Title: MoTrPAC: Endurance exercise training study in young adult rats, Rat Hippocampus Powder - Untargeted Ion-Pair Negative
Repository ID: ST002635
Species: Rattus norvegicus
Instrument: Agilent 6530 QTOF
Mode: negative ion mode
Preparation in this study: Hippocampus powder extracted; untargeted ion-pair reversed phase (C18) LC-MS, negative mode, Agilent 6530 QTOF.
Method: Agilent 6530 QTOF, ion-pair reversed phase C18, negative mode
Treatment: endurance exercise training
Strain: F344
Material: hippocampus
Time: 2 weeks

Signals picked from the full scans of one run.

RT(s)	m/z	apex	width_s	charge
22	980.017	3.4e5	4	1
22	982.991	4.3e4	4	1
22	955.972	2.9e4	4	1
22	965.998	8.8e3	4	-
22	1062.017	6.4e3	4	1
60	560.985	1.1e4	4	-
60	545.009	6.6e3	6	-
62	1040.916	1.5e4	4	-
64	479.012	1.4e4	5	-
64	952.951	7.0e3	4	-
64	201.038	6.0e3	5	-
64	758.984	4.8e3	5	-
64	283.046	4.7e3	4	-
65	829.037	4.6e3	5	-
66	763.006	3.4e4	5	1
66	1154.936	3.1e4	5	1
66	305.042	2.0e4	5	-
66	862.988	1.4e4	5	-
66	1025.002	1.2e4	5	1
66	1122.982	1.1e4	5	1
66	387.049	8.1e3	5	-
66	503.007	7.6e3	5	-
66	1114.932	7.5e3	5	1
66	927.020	7.2e3	5	-
66	1122.850	6.9e3	6	-
66	962.971	5.3e3	5	-
66	1129.906	5.1e3	7	-
66	649.047	4.9e3	5	-
66	847.013	4.9e3	5	-
66	1178.903	4.5e3	6	2
67	712.947	1.2e5	5	1
67	696.973	1.2e5	5	1
67	614.965	1.2e5	5	1
67	794.955	1.2e5	5	1
67	141.025	1.1e5	7	1
67	598.990	9.6e4	5	1
67	810.930	9.3e4	5	1
67	630.940	8.5e4	8	1
67	892.938	8.3e4	5	1
67	778.980	7.9e4	5	1
67	876.963	7.1e4	5	1
67	516.982	7.1e4	5	-
67	908.912	6.7e4	5	1
67	418.999	6.7e4	5	1
67	680.998	6.6e4	5	1
67	990.921	6.6e4	5	-
67	728.922	6.5e4	5	1
67	434.974	6.0e4	5	1
67	974.946	6.0e4	5	1
67	532.957	5.9e4	5	1
67	1072.929	4.8e4	5	1
67	826.905	4.7e4	5	-
67	501.007	4.4e4	5	-
67	958.971	4.4e4	5	1
67	1088.903	4.4e4	5	1
67	583.015	4.4e4	5	1
67	336.991	4.2e4	5	1
67	860.988	4.1e4	5	-
67	321.016	4.1e4	5	1
67	157.001	4.1e4	5	1
67	1006.895	4.0e4	5	1
67	1056.953	3.9e4	5	1
67	992.920	3.9e4	5	1
67	1170.910	3.5e4	5	1
67	403.024	3.2e4	5	1
67	828.904	2.7e4	5	1
67	1186.887	2.6e4	5	1
67	1104.878	2.4e4	4	1
67	646.914	2.3e4	5	-
67	1040.978	2.3e4	5	-
67	239.008	2.1e4	5	-
67	1138.960	2.1e4	5	1
67	352.966	1.9e4	5	-
67	926.887	1.9e4	5	1
67	548.931	1.8e4	5	1
67	744.897	1.7e4	5	1
67	1022.871	1.6e4	5	1
67	845.014	1.5e4	5	-
67	59.018	1.3e4	7	-
67	648.913	1.2e4	5	-
67	747.030	1.2e4	5	1
67	814.929	1.1e4	5	1
67	842.880	1.0e4	5	1
67	912.912	9.7e3	7	1
67	1042.976	9.5e3	5	1
67	896.938	9.3e3	5	-
67	798.955	9.0e3	5	-
67	1081.916	8.3e3	4	1
67	944.995	8.3e3	5	1
67	1010.896	7.9e3	6	-
67	1076.929	7.6e3	7	1
67	925.893	7.3e3	6	-
67	1130.909	7.3e3	5	1
67	1024.927	7.3e3	4	-
67	732.921	7.1e3	5	-
67	452.948	6.9e3	5	-
67	1032.923	6.3e3	4	1
67	634.939	6.0e3	5	-
67	1121.918	6.0e3	7	-
67	1108.878	5.9e3	7	-
67	1162.924	5.8e3	7	1
67	700.970	5.8e3	6	-
67	1031.926	5.7e3	4	-
67	618.964	5.6e3	5	-
67	1105.938	5.6e3	5	-
67	880.961	5.5e3	6	-
67	1064.941	5.5e3	5	-
67	1180.903	5.2e3	5	-
67	1113.934	5.2e3	7	-
67	1123.423	5.1e3	4	2
67	1195.924	5.0e3	7	1
67	1146.947	4.9e3	5	-
67	1080.916	4.8e3	4	-
67	940.864	4.7e3	5	-
67	1016.948	4.7e3	5	-
67	1048.897	4.5e3	9	1
67	1026.869	4.5e3	4	-
73	145.062	5.3e4	3	1
73	214.049	1.6e4	4	1
73	325.126	5.5e3	3	-
74	402.165	2.5e4	4	-
74	471.151	7.6e3	4	-
74	410.128	5.4e3	3	-
74	659.267	5.4e3	4	-
75	381.111	6.0e4	5	1
75	631.139	4.4e4	4	-
75	756.154	3.9e4	4	-
75	881.167	3.4e4	4	-
75	1006.182	3.0e4	4	-
75	624.066	2.5e4	3	-
75	839.122	1.6e4	4	-
75	971.209	1.3e4	4	-
75	589.092	1.3e4	4	-
75	846.194	1.0e4	4	-
75	721.179	9.9e3	4	-
75	875.098	9.0e3	3	-
76	499.052	4.2e4	4	1
76	880.151	3.2e4	6	-
76	755.136	2.7e4	3	-
76	887.221	2.2e4	3	-
76	506.124	2.0e4	4	-
76	762.208	1.7e4	3	-
76	374.037	5.8e3	4	-
77	249.023	9.4e4	5	1
77	505.107	4.2e4	4	-
77	636.176	4.2e4	4	-
77	630.121	3.8e4	3	-
77	886.204	2.8e4	3	-
77	892.259	2.7e4	3	1
77	637.191	2.4e4	4	-
77	761.191	1.9e4	3	-
77	768.260	9.9e3	3	-
77	1023.330	7.9e3	3	-
77	595.147	6.7e3	4	-
77	507.141	4.5e3	5	-
78	124.008	8.7e4	9	1
78	511.162	3.5e4	4	1
78	773.300	2.4e4	4	1
78	898.315	1.8e4	4	1
78	904.369	1.8e4	4	-
78	905.384	1.6e4	4	1
78	1160.453	1.5e4	3	1
78	767.245	1.3e4	4	-
78	380.092	1.1e4	4	-
78	643.249	1.1e4	4	1
78	642.231	9.7e3	5	-
78	79.958	8.7e3	8	-
78	1035.439	7.7e3	4	1
78	339.064	5.2e3	6	-
79	779.355	1.5e5	4	1
79	1172.564	7.1e4	4	1
79	648.286	3.7e4	4	1
79	386.147	2.9e4	4	-
79	517.216	2.3e4	4	-
79	255.077	1.5e4	4	-
79	1166.509	1.3e4	4	1
79	387.164	1.2e4	6	1
79	910.424	1.2e4	5	1
79	1041.494	6.1e3	3	1
80	1178.618	4.3e4	4	1
80	654.341	4.1e4	4	1
80	392.202	3.5e4	4	1
80	785.410	3.3e4	4	1
80	130.063	2.8e4	4	1
80	523.271	2.2e4	4	1
80	261.132	1.7e4	4	-
80	88.041	1.6e4	5	-
80	916.479	1.2e4	4	1
80	1047.549	9.2e3	4	1
81	595.317	1.2e4	4	-
81	857.456	1.1e4	4	1
81	851.401	9.6e3	4	-
81	1045.010	5.4e3	5	1
82	796.285	7.2e3	4	-
84	637.212	7.2e3	3	-
85	464.097	2.3e4	8	1
85	788.182	1.2e4	11	1
85	140.012	1.2e4	16	-
85	323.078	1.1e4	5	-
85	647.163	8.5e3	10	1
85	736.185	7.8e3	4	-
85	778.232	7.1e3	4	-
85	919.249	5.4e3	4	1
86	605.116	2.3e4	13	1
86	281.031	2.2e4	9	1
86	887.154	8.9e3	14	1
86	929.200	8.7e3	9	1
86	1028.173	7.5e3	14	1
86	1070.219	6.2e3	11	1
86	704.088	5.6e3	6	1
86	746.135	5.5e3	12	-
87	768.117	5.6e3	15	1
87	1050.155	5.3e3	15	-
88	909.136	5.7e3	14	-
88	627.098	4.8e3	14	1
95	845.107	7.8e3	9	1
97	444.032	5.0e3	17	-
97	867.089	4.5e3	15	1
122	135.032	5.1e3	11	-
134	151.026	1.3e4	14	1
144	374.157	2.7e4	8	1
144	116.929	1.0e4	32	-
144	380.177	7.0e3	8	1
144	283.164	6.1e3	7	1
144	549.215	5.9e3	8	1
144	430.223	5.1e3	7	-
144	561.170	4.9e3	7	1
144	518.246	4.8e3	7	-
145	243.063	3.0e4	10	1
145	487.132	2.7e4	10	1
145	396.139	1.4e4	8	1
145	436.243	5.4e3	7	-
145	478.143	4.9e3	11	-
219	366.999	4.9e3	11	1
220	245.971	1.9e4	17	-
221	183.971	2.1e4	15	1
221	215.961	1.1e4	15	-
221	414.127	6.4e3	14	1
223	132.924	8.1e3	15	-
223	115.921	7.7e3	16	-
224	102.056	1.1e4	9	-
225	146.046	6.4e4	10	1
225	128.036	5.4e3	7	-
225	201.981	5.0e3	16	-
227	331.047	6.6e3	18	-
229	99.926	7.1e3	16	-
253	132.031	5.2e3	12	-
258	955.972	1.4e4	4	-
258	982.993	8.8e3	6	-
258	99.926	6.5e3	9	-
258	143.976	6.4e3	8	1
259	980.017	2.0e5	4	1
259	115.921	1.6e4	8	-
259	1037.930	1.3e4	4	1
259	132.924	9.4e3	8	1
259	231.955	8.9e3	9	1
259	1053.032	8.8e3	4	1
259	1051.946	5.0e3	4	1
277	158.939	7.3e3	65	1
280	116.929	6.0e3	38	-
296	487.100	1.5e4	12	1
297	547.121	1.6e4	12	1
297	605.036	5.7e3	14	1
297	569.103	4.5e3	11	-
298	428.026	5.5e3	11	1
316	445.053	1.7e4	10	1
334	273.038	4.6e4	5	1
334	547.083	7.7e3	4	1
341	175.025	3.2e4	7	1
343	440.106	2.6e4	8	1
343	134.047	9.4e3	7	1
343	533.186	8.1e3	6	1
343	586.097	5.8e3	6	-
343	173.009	5.2e3	14	-
343	326.111	4.6e3	7	1
344	1087.324	6.1e3	6	1
345	493.018	6.8e3	9	1
345	511.028	4.5e3	9	1
353	191.020	7.9e3	7	1
353	518.136	4.9e3	5	1
354	617.205	2.1e4	4	1
354	308.099	2.0e4	6	1
354	500.126	1.7e4	5	1
354	639.187	5.5e3	3	1
355	554.150	2.0e4	4	-
355	245.044	1.3e4	4	-
357	406.076	9.4e3	4	-
357	582.068	7.1e3	6	1
357	560.141	5.8e3	6	1
357	722.989	5.2e3	5	-
357	680.044	4.5e3	6	1
358	194.947	6.7e4	5	-
358	96.970	4.0e4	5	-
358	292.923	3.6e4	5	-
358	176.936	2.7e4	5	-
358	78.960	1.5e4	5	-
358	586.854	8.3e3	5	-
358	639.765	7.4e3	4	-
359	390.901	2.2e4	5	-
359	488.878	1.6e4	5	-
360	624.802	5.3e3	7	-
362	744.760	4.8e3	8	-
364	134.895	1.0e4	17	-
366	957.970	4.5e3	22	-
374	955.972	1.2e4	21	1
375	639.011	6.4e3	14	1
376	519.052	5.0e4	6	1
376	1061.093	9.6e3	6	1
376	779.082	5.5e3	6	1
377	801.064	1.6e4	7	1
377	259.023	7.6e3	7	-
377	541.034	6.0e3	7	1
377	921.022	4.5e3	7	1
384	1010.027	1.1e4	13	1
396	519.052	1.1e4	7	1
397	259.022	6.1e3	13	-
404	431.036	1.0e4	7	1
404	625.032	8.8e3	8	1
404	819.027	4.6e3	6	1
405	343.020	4.0e4	7	1
405	171.007	1.7e4	9	-
405	709.029	1.3e4	7	1
405	365.002	1.0e4	8	-
405	515.034	6.4e3	6	-
405	991.040	5.3e3	6	1
405	797.044	5.1e3	6	1
405	828.988	4.7e3	7	-
406	537.016	3.3e4	7	1
406	903.025	1.2e4	5	1
406	731.011	9.6e3	7	1
406	558.998	7.3e3	8	1
406	1097.019	5.9e3	6	1
406	925.006	5.3e3	6	1
406	1091.004	4.7e3	6	1
407	472.062	4.5e3	7	-
409	844.097	7.1e3	4	1
409	270.932	5.5e3	15	-
409	694.066	4.9e3	4	-
410	500.072	3.6e4	5	1
410	672.085	2.2e4	4	1
410	1001.149	1.3e4	4	1
410	566.106	7.4e3	10	-
410	927.113	7.3e3	4	-
410	598.048	5.4e3	4	-
410	522.055	5.2e3	4	-
410	1174.169	4.6e3	3	-
411	478.090	1.1e5	5	1
411	807.155	4.7e4	5	1
411	657.124	1.5e4	10	1
411	829.138	1.4e4	4	1
411	1136.221	1.1e4	5	1
411	823.121	9.4e3	4	1
411	1152.188	5.0e3	4	-
411	1158.203	5.0e3	4	-
412	964.207	2.6e4	9	1
412	958.191	2.0e4	8	1
412	651.109	1.7e4	9	1
412	980.172	1.2e4	9	1
412	1062.184	6.7e3	8	1
412	998.145	5.6e3	8	-
412	406.002	5.2e3	10	1
412	755.100	4.8e3	9	1
412	986.188	4.6e3	8	1
413	306.077	6.2e5	8	1
413	613.161	3.4e5	7	1
413	635.142	2.3e5	8	1
413	272.089	1.3e4	7	-
414	976.163	1.1e4	7	1
414	942.225	9.9e3	8	1
414	1073.785	5.1e3	6	2
414	671.076	4.7e3	10	-
415	733.119	1.3e4	10	-
415	669.080	1.0e4	8	-
415	498.103	6.2e3	7	-
415	191.020	5.3e3	6	-
415	404.051	5.1e3	10	-
415	426.035	4.7e3	12	-
416	328.058	1.6e4	11	1
416	473.102	1.1e4	6	1
416	1076.199	8.8e3	6	1
416	166.018	6.0e3	7	-
416	747.133	5.0e3	7	1
417	769.116	1.5e4	6	1
417	418.069	1.5e4	6	1
417	763.099	1.1e4	6	1
417	607.132	7.5e3	9	-
417	552.042	5.4e3	6	1
417	867.092	5.4e3	6	1
418	440.051	2.0e4	8	1
418	881.108	8.2e3	6	1
418	897.075	4.6e3	6	1
419	574.026	5.2e3	7	-
419	568.009	4.8e3	6	-
419	686.019	4.7e3	6	1
420	536.096	5.6e3	9	1
430	796.075	9.7e3	8	1
430	782.059	5.3e3	11	-
430	969.183	5.3e3	9	1
431	774.095	3.4e4	7	1
431	892.119	1.2e4	7	1
